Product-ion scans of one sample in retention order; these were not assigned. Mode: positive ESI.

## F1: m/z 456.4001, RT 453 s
456.400 | 999
84.994 | 632
397.324 | 175
144.075 | 71
398.327 | 51
85.999 | 28
133.075 | 22
313.299 | 18
295.288 | 18
129.051 | 17
145.077 | 17
165.066 | 14
173.110 | 14
313.194 | 14
454.290 | 14
159.091 | 13
105.039 | 13

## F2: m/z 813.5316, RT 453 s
813.531 | 999
527.295 | 867
528.299 | 267
184.052 | 74
811.513 | 66
529.300 | 58
467.271 | 47
753.508 | 40
754.510 | 31
499.354 | 25
810.509 | 19

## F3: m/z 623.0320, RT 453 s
623.031 | 999
540.004 | 759
558.015 | 260
477.986 | 255
621.391 | 175
455.982 | 161
393.964 | 141
475.989 | 128
415.967 | 104
563.350 | 90
339.183 | 84
331.943 | 79
541.008 | 79
413.969 | 72
351.952 | 65
289.928 | 42
457.974 | 35

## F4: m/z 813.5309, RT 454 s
813.531 | 999
527.296 | 658
528.299 | 254
467.270 | 44
529.301 | 38
811.511 | 34
753.504 | 32
184.054 | 28
754.510 | 20

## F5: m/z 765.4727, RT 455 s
765.473 | 999
184.052 | 489
449.261 | 409
450.264 | 155
339.185 | 63
483.267 | 56
763.459 | 51
451.275 | 33
301.202 | 31
709.517 | 29
481.249 | 27
411.208 | 27
465.251 | 26
381.193 | 26
762.445 | 21
466.260 | 18
146.956 | 17
429.365 | 17
747.465 | 17
355.180 | 15
428.372 | 15
762.488 | 14
340.189 | 14
721.480 | 13
185.057 | 13
86.062 | 13
163.127 | 12
84.994 | 11
412.208 | 11
710.514 | 10
299.153 | 10
177.066 | 10
585.517 | 10

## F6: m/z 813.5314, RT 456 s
813.532 | 999
527.296 | 650
528.299 | 224
467.272 | 49
529.305 | 46
811.516 | 26
753.507 | 18
184.052 | 16

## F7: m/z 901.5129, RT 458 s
901.513 | 999
841.491 | 56
842.492 | 36
184.052 | 24
587.225 | 17
843.501 | 16
528.305 | 11
899.535 | 9
533.247 | 8
504.334 | 8
569.314 | 7
529.311 | 7
391.241 | 7
545.255 | 6
839.490 | 6
588.225 | 6
587.546 | 5
797.502 | 5

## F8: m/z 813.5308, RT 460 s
813.531 | 999
527.296 | 591
528.299 | 206
529.303 | 44
467.273 | 38
811.512 | 19

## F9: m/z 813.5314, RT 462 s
813.531 | 999
527.296 | 559
528.299 | 189
467.273 | 44
529.303 | 36
468.277 | 15
753.509 | 11

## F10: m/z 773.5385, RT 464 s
184.052 | 999
135.090 | 209
677.497 | 145
473.302 | 115
161.109 | 109
389.241 | 105
695.506 | 99
149.106 | 99
133.074 | 97
175.054 | 96
217.177 | 90
147.092 | 89
755.526 | 89
486.293 | 83
770.504 | 80
421.265 | 79
771.516 | 78
121.073 | 73
678.495 | 70
177.070 | 69
185.055 | 66
123.088 | 64
737.517 | 64
95.053 | 58
175.125 | 58
107.055 | 57
159.092 | 57
487.311 | 54
201.144 | 54
474.302 | 51
119.056 | 50
403.255 | 50
153.102 | 50
756.525 | 49
151.050 | 47
145.075 | 47

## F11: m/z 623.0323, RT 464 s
623.031 | 999
540.004 | 776
477.986 | 295
558.015 | 277
475.990 | 185
393.963 | 170
455.984 | 133
339.182 | 109
413.971 | 88
331.943 | 87
541.005 | 86
415.968 | 85
351.950 | 64
457.980 | 52
478.983 | 50
353.946 | 41
621.385 | 38
395.960 | 37

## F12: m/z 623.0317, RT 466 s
623.031 | 999
540.004 | 842
477.986 | 321
558.015 | 262
393.963 | 218
475.990 | 179
455.982 | 158
413.970 | 147
415.967 | 124
339.185 | 104
541.007 | 99
331.944 | 92
556.422 | 76
351.951 | 68
555.417 | 43
373.956 | 41
457.978 | 40
290.914 | 37
289.930 | 36
353.947 | 35

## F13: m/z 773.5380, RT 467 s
184.052 | 999
135.090 | 239
473.300 | 167
677.495 | 133
121.072 | 121
695.506 | 116
389.239 | 110
678.502 | 101
217.176 | 98
185.058 | 95
107.055 | 92
149.108 | 90
486.293 | 89
147.092 | 85
474.308 | 85
133.074 | 81
175.125 | 79
161.109 | 73
123.090 | 68
755.533 | 68
175.052 | 67
109.072 | 66
145.074 | 66
201.071 | 66
201.146 | 60
737.514 | 58
163.124 | 57
159.094 | 57
403.256 | 57
696.510 | 56
215.089 | 55
738.515 | 54
770.437 | 52
215.161 | 51
189.143 | 50
153.105 | 50

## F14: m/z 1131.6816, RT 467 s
1131.682 | 999
815.478 | 62
1129.650 | 47
487.244 | 43
816.477 | 43
259.155 | 22
217.180 | 21
761.485 | 20
813.529 | 19
814.529 | 17
488.251 | 17
817.484 | 16
1019.654 | 15
1127.684 | 13
813.469 | 13
135.085 | 12
745.416 | 12
655.403 | 12
184.047 | 12
1020.642 | 11
527.292 | 11
1128.690 | 11
281.178 | 10
201.142 | 10
339.175 | 10
763.423 | 10
1128.652 | 9
255.193 | 9
269.217 | 9
771.469 | 9
325.205 | 9
371.178 | 9
625.429 | 9
141.104 | 9
105.040 | 8
179.084 | 8

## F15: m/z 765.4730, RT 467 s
765.473 | 999
449.261 | 359
184.052 | 321
450.266 | 135
339.183 | 64
451.274 | 50
340.187 | 29
301.203 | 20
452.282 | 18
709.516 | 16
428.368 | 14
185.055 | 14
763.498 | 13
747.473 | 13
484.277 | 11
429.375 | 11
146.956 | 10
749.475 | 9
483.265 | 8
762.468 | 8

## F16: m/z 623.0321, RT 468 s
623.032 | 999
540.004 | 772
477.986 | 285
558.016 | 245
393.962 | 162
455.982 | 156
475.989 | 147
339.183 | 127
415.967 | 96
413.972 | 93
331.945 | 86
541.005 | 78
289.929 | 60
457.979 | 52
621.388 | 52
353.945 | 46
478.980 | 45
351.950 | 37
291.928 | 35

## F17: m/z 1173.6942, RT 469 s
1173.695 | 999
857.492 | 29
1171.688 | 27
815.475 | 24
858.494 | 20
859.488 | 15
816.467 | 14
813.535 | 12
767.496 | 10
587.230 | 9
555.346 | 8
527.311 | 7
516.328 | 7
671.403 | 6
814.550 | 6

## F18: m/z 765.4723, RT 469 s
184.052 | 999
765.475 | 630
451.274 | 311
339.183 | 304
449.263 | 264
450.263 | 83
452.280 | 61
428.368 | 49
709.511 | 46
340.187 | 40
483.271 | 40
749.478 | 37
429.372 | 36
185.056 | 33
124.973 | 30
763.486 | 28
762.490 | 26
762.593 | 23
447.239 | 23

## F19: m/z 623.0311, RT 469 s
623.032 | 999
540.005 | 807
477.986 | 389
558.017 | 273
339.183 | 226
455.981 | 174
393.963 | 156
475.989 | 124
413.971 | 106
415.968 | 98
541.008 | 93
331.943 | 78
621.398 | 63
457.978 | 57
340.187 | 56
351.950 | 52
395.959 | 45
353.948 | 43
289.931 | 39
478.988 | 39

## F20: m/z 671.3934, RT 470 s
671.392 | 999
339.183 | 434
355.179 | 226
340.187 | 92
356.184 | 72
627.402 | 22
669.408 | 19
357.188 | 19
628.409 | 12
341.190 | 12
653.381 | 11

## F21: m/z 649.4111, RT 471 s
203.087 | 999
333.195 | 725
373.228 | 719
522.521 | 241
301.167 | 190
165.068 | 186
334.199 | 165
204.090 | 160
374.236 | 135
177.070 | 127
273.170 | 114
283.156 | 108
151.051 | 106
523.523 | 102
163.052 | 89
191.085 | 78
521.512 | 68
367.182 | 60
503.503 | 55
205.103 | 54
302.170 | 52
151.086 | 48
189.069 | 47
311.190 | 40
329.199 | 40
647.473 | 38
149.070 | 37
255.161 | 37
335.202 | 35
273.138 | 34
375.230 | 32
264.257 | 31
299.186 | 29
524.531 | 27
195.096 | 26
371.208 | 26

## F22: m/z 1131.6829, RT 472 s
1131.680 | 999
815.472 | 236
816.478 | 110
487.244 | 74
763.421 | 49
217.178 | 31
817.486 | 30
135.089 | 28
488.246 | 27
761.481 | 27
259.152 | 25
1020.647 | 24
1129.668 | 23
489.255 | 23
179.084 | 22
1019.644 | 22
745.412 | 18
297.174 | 17
764.422 | 16
527.297 | 16
1037.656 | 16
175.125 | 15
505.254 | 15
147.090 | 15
717.457 | 15
1001.628 | 14
463.247 | 14
459.251 | 14
1127.705 | 14
1038.658 | 13
121.072 | 13
735.476 | 12
159.091 | 12
145.077 | 12
161.108 | 11
746.414 | 11

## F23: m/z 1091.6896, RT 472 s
487.244 | 999
488.247 | 347
505.254 | 228
779.491 | 151
761.477 | 133
489.255 | 127
763.419 | 123
1037.652 | 116
259.152 | 115
762.479 | 106
287.223 | 103
1019.642 | 89
193.139 | 86
449.223 | 85
201.143 | 85
315.184 | 85
1020.650 | 83
780.497 | 74
147.089 | 74
153.103 | 73
543.274 | 72
1038.664 | 71
506.260 | 71
746.415 | 71
761.415 | 69
463.243 | 69
764.434 | 67
217.176 | 63
109.070 | 61
175.129 | 61
331.180 | 58
159.095 | 58
765.440 | 55
1001.632 | 54
559.307 | 54
417.195 | 51

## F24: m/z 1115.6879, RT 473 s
1113.670 | 999
1115.680 | 347
797.462 | 278
763.425 | 151
625.419 | 117
798.469 | 112
745.414 | 108
487.247 | 84
147.092 | 77
297.172 | 76
717.455 | 75
1019.637 | 73
511.357 | 72
799.472 | 72
175.125 | 70
764.427 | 67
1112.649 | 67
269.210 | 67
473.225 | 56
815.493 | 56
735.459 | 53
298.178 | 53
133.073 | 53
1001.637 | 50
251.167 | 50
1111.662 | 44
121.075 | 44
515.280 | 43
796.489 | 43
187.128 | 42
727.399 | 41
516.285 | 41
135.089 | 41
315.183 | 39
1037.689 | 39
173.111 | 37

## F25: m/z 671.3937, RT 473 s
671.394 | 999
669.410 | 516
353.199 | 488
339.183 | 482
355.178 | 424
546.527 | 181
340.186 | 144
353.162 | 137
262.238 | 135
356.186 | 129
528.514 | 121
354.201 | 105
357.193 | 104
263.244 | 72
371.171 | 60
341.196 | 59
369.157 | 57
219.079 | 55
668.513 | 55
668.398 | 55
669.340 | 55
547.529 | 54
367.183 | 54
548.535 | 53
529.515 | 51
500.479 | 46
327.183 | 46
147.989 | 43
389.189 | 38
325.171 | 37
370.258 | 37
628.439 | 37
121.073 | 35
133.072 | 33
135.089 | 32
343.220 | 32

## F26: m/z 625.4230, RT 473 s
622.029 | 999
623.031 | 220
625.424 | 177
540.003 | 136
339.183 | 133
477.986 | 55
558.015 | 45
340.186 | 39
623.404 | 38
475.989 | 38
393.962 | 30
541.008 | 29
455.983 | 29
413.971 | 26
331.943 | 22

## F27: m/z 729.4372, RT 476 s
729.438 | 999
399.207 | 761
400.212 | 211
353.203 | 185
321.305 | 145
175.054 | 141
184.051 | 138
339.282 | 124
727.421 | 101
726.415 | 70
107.053 | 68
201.071 | 67
339.184 | 67
133.075 | 56
259.152 | 54
727.483 | 54
433.303 | 53
135.092 | 49
367.179 | 48
369.192 | 47
309.172 | 47
726.585 | 43
137.036 | 43
187.127 | 42
121.071 | 41
175.130 | 37
149.107 | 36
215.087 | 36
325.259 | 36
163.085 | 35
406.295 | 34
368.183 | 33
294.266 | 32
354.203 | 32
255.119 | 32
147.094 | 31

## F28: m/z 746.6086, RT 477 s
184.052 | 999
339.183 | 182
433.266 | 109
746.605 | 70
185.056 | 67
434.269 | 32
340.183 | 28
465.257 | 24

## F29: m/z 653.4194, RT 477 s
653.419 | 999
367.180 | 528
368.181 | 113
339.184 | 42
355.180 | 37
369.185 | 25
651.399 | 21
353.191 | 20
145.075 | 14
323.188 | 14
158.939 | 13
371.174 | 13
541.375 | 12
309.204 | 11

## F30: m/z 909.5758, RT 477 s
909.577 | 999
906.526 | 534
907.532 | 309
905.526 | 287
851.560 | 260
459.300 | 215
852.564 | 162
184.053 | 140
849.545 | 121
390.025 | 116
501.246 | 108
625.418 | 108
541.367 | 94
104.075 | 93
539.515 | 92
445.266 | 74
853.537 | 68
340.192 | 62
567.307 | 62
627.312 | 58
473.291 | 57
768.588 | 56
132.076 | 52
595.336 | 52
657.356 | 52
568.287 | 50
588.556 | 48
850.534 | 47
907.607 | 44
626.432 | 42
907.662 | 42
93.036 | 40
484.283 | 40
187.058 | 39
207.978 | 39
281.137 | 38

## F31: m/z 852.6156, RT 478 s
667.604 | 999
668.608 | 509
813.529 | 466
184.052 | 248
527.294 | 211
814.536 | 211
849.514 | 160
669.609 | 124
541.372 | 107
528.300 | 85
850.515 | 85
85.067 | 59
815.533 | 53
113.102 | 53
428.310 | 52
127.120 | 50
425.298 | 43
253.271 | 41
197.210 | 39
429.312 | 38
665.578 | 33
141.139 | 32
99.085 | 31
154.984 | 30
243.196 | 27
155.155 | 27
512.331 | 25
171.094 | 25
850.701 | 25
121.072 | 24
667.522 | 24
529.298 | 23
169.175 | 22
183.095 | 22
328.321 | 22
119.055 | 22

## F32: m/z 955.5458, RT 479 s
955.545 | 999
541.371 | 93
679.335 | 93
640.409 | 44
639.402 | 43
542.375 | 32
355.177 | 31
680.333 | 28
437.194 | 24
339.182 | 21
626.426 | 19
655.403 | 17
353.159 | 15
390.022 | 15
641.421 | 15
953.640 | 15
953.593 | 14
793.508 | 14
653.417 | 14
184.055 | 13
173.111 | 13
625.418 | 12
439.223 | 12
637.369 | 11
656.403 | 11
642.414 | 11
638.386 | 10
371.173 | 10
938.589 | 10
145.075 | 10
643.206 | 10
623.398 | 9
159.094 | 9
681.321 | 9
438.188 | 9
341.202 | 9

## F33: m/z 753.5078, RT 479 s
467.273 | 999
753.508 | 557
468.277 | 422
361.264 | 183
750.478 | 175
751.492 | 169
465.257 | 118
339.183 | 94
434.269 | 67
433.265 | 60
469.279 | 59
340.189 | 57
184.053 | 57
319.213 | 53
362.265 | 52
392.283 | 43
466.261 | 37
203.159 | 35
611.533 | 33
307.290 | 24
185.056 | 20

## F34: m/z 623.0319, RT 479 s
623.030 | 999
540.004 | 782
477.986 | 281
558.018 | 247
339.184 | 227
393.963 | 185
475.989 | 183
455.983 | 136
413.971 | 106
331.943 | 101
415.966 | 97
541.008 | 81
351.951 | 64
289.932 | 52
340.189 | 48
457.978 | 46
333.942 | 43
267.925 | 38
290.913 | 38
494.002 | 37
353.944 | 37
291.925 | 36
269.921 | 36
559.017 | 36

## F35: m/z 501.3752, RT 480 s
485.326 | 999
145.024 | 731
499.353 | 709
85.068 | 664
184.867 | 518
230.045 | 508
109.072 | 473
443.340 | 450
103.010 | 415
146.033 | 397
95.053 | 357
161.108 | 352
341.224 | 348
149.073 | 343
223.191 | 308

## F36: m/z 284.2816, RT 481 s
284.282 | 999
133.074 | 230
145.075 | 229
185.111 | 147
159.094 | 143
171.095 | 137
121.074 | 128
157.076 | 122
227.163 | 110
267.199 | 109
105.041 | 107
119.054 | 100
81.035 | 88
143.059 | 88
109.037 | 86
173.109 | 83
240.249 | 83
169.078 | 82
197.111 | 73
95.053 | 71
135.090 | 71
187.129 | 71
123.088 | 69
149.072 | 68
107.055 | 67
189.142 | 67
184.100 | 66
147.089 | 62
93.036 | 58
175.089 | 54
131.059 | 53
149.106 | 53
123.051 | 51
135.053 | 51
198.114 | 48
150.109 | 47

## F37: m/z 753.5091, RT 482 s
753.510 | 999
467.273 | 855
751.495 | 651
465.257 | 507
339.184 | 363
468.275 | 306
466.260 | 180
361.264 | 180
469.280 | 85
750.479 | 83
340.188 | 76
362.270 | 61
435.280 | 60
184.053 | 59
392.286 | 55
319.211 | 43
611.544 | 33
307.288 | 32
365.199 | 31
294.303 | 30
95.054 | 26
317.198 | 25
393.289 | 24
133.072 | 23
269.212 | 23
399.206 | 23
541.375 | 22
440.312 | 22
470.284 | 20
393.195 | 19

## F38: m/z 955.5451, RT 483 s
955.544 | 999
541.370 | 720
625.423 | 637
641.410 | 324
355.177 | 243
626.428 | 242
542.368 | 240
390.021 | 236
639.407 | 216
339.181 | 203
623.402 | 164
440.314 | 138
437.191 | 128
655.422 | 115
543.366 | 106
653.312 | 97
640.402 | 89
642.415 | 87
184.050 | 86
438.188 | 85
938.605 | 83
357.188 | 82
351.153 | 78
683.422 | 77
183.097 | 75
355.214 | 71
353.159 | 70
953.618 | 68
637.379 | 66
621.383 | 64
341.192 | 62
325.270 | 58
952.646 | 58
237.091 | 56
587.351 | 55
627.433 | 54

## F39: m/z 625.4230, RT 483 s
622.029 | 999
625.422 | 393
339.183 | 374
623.031 | 225
540.003 | 132
338.175 | 89
340.187 | 88
623.407 | 72
477.985 | 57
558.014 | 35
475.988 | 34
393.965 | 33
309.207 | 32
607.414 | 30
455.985 | 28
310.210 | 22

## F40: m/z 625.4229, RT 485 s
622.029 | 999
339.183 | 501
625.422 | 369
623.407 | 247
623.033 | 222
540.004 | 129
340.188 | 122
338.176 | 114
477.985 | 44
558.018 | 39
393.965 | 30
475.989 | 27
455.982 | 27
413.974 | 27
607.411 | 27
541.005 | 22
415.965 | 20

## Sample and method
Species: Sarcophyton glaucum
Acquired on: maXis
Extract: dichloromethane-methanol (1:1)
Material: soft coral tissue, dried
Genotype: clade F
Method: C18 reverse phase, ESI positive, maXis
Latitude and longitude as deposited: 7.54 N, 134.47 E
Study: Sarcophyton coral samples from Palau
